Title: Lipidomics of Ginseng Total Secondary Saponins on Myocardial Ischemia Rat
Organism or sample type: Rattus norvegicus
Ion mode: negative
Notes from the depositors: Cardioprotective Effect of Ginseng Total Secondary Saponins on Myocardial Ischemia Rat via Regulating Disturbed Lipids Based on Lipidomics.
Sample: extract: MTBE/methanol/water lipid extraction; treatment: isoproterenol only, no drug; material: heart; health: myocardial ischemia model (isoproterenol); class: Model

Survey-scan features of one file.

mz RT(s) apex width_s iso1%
900.575 719 1.3e4 5 58
892.532 719 1.1e4 6 48
922.482 719 7.0e3 5 -
895.532 719 6.3e3 5 -
849.502 719 3.5e3 4 -
868.532 720 8.6e3 8 -
787.470 720 3.5e3 7 -
667.442 721 8.6e3 5 -
400.272 721 3.0e3 5 -
863.534 721 1.6e3 11 -
851.515 722 1.5e4 4 -
763.560 722 9.9e3 5 -
758.497 722 9.1e3 5 -
878.582 722 9.0e3 6 -
927.520 722 8.8e3 5 40
429.766 722 7.9e3 6 -
986.535 722 6.7e3 9 -
934.520 722 4.5e3 6 -
850.396 722 4.0e3 12 -
850.771 722 2.8e3 10 -
850.826 722 2.4e3 5 -
840.485 722 2.2e3 7 -
850.161 722 2.2e3 6 -
850.479 723 8.5e3 9 -
850.850 723 2.8e3 10 92
850.877 723 2.5e3 10 -
432.749 723 1.7e3 7 -
851.152 723 1.5e3 6 -
846.529 724 1.3e4 5 -
748.492 724 8.1e3 4 -
851.365 724 2.1e3 8 103
813.490 725 1.3e4 4 -
766.539 725 1.0e4 5 -
827.541 725 9.1e3 5 -
808.513 725 8.8e3 8 -
840.578 725 1.8e3 6 -
712.492 726 1.1e4 6 37
843.538 726 8.7e3 7 -
784.513 726 7.1e3 6 -
898.551 726 3.3e3 8 -
762.527 727 4.1e3 6 -
987.538 727 3.6e3 9 -
851.684 727 2.9e3 12 -
850.906 727 2.2e3 9 134
851.125 727 2.1e3 6 209
918.522 727 1.9e3 8 -
849.979 727 1.9e3 8 240
879.515 728 1.5e4 6 -
867.549 728 1.0e4 7 -
840.530 728 1.0e4 11 51
748.547 728 7.8e3 6 -
854.569 728 7.6e3 6 -
838.559 728 7.1e3 9 61
774.507 728 6.6e3 6 63
851.601 728 6.5e3 6 -
850.780 728 4.0e3 11 56
850.815 728 3.8e3 9 62
850.867 728 3.4e3 10 68
851.445 728 3.2e3 12 -
850.291 728 3.1e3 7 120
850.306 728 3.0e3 10 241
851.677 728 3.0e3 12 -
850.894 728 3.0e3 9 80
850.807 728 2.9e3 12 80
850.841 728 2.9e3 11 82
851.387 728 2.8e3 11 93
850.960 728 2.7e3 9 84
850.832 728 2.7e3 9 88
851.418 728 2.7e3 11 77
850.922 728 2.3e3 10 144
851.144 728 1.8e3 10 -
852.390 728 1.8e3 10 -
850.147 728 1.7e3 11 -
851.911 728 1.5e3 7 -
847.533 729 1.2e4 6 -
851.491 729 5.0e3 8 27
851.664 729 3.9e3 11 36
850.280 729 3.3e3 6 120
851.435 729 3.0e3 10 -
850.252 729 3.0e3 10 159
851.716 729 2.7e3 10 -
910.498 729 2.6e3 4 -
850.268 729 2.6e3 11 -
850.945 729 2.5e3 5 89
851.698 729 2.3e3 5 65
850.181 729 2.3e3 10 -
850.120 729 2.1e3 10 -
850.860 729 2.1e3 11 -
850.886 729 2.0e3 11 101
894.588 729 1.4e3 9 -
687.545 730 1.5e4 6 -
797.532 730 1.2e4 4 -
869.554 730 1.2e4 5 51
454.774 730 6.3e3 4 -
764.555 730 6.1e3 5 -
737.535 730 4.4e3 4 53
850.165 730 1.9e3 9 -
806.494 731 9.7e3 5 -
809.518 731 8.9e3 5 -
438.288 732 1.3e4 4 -
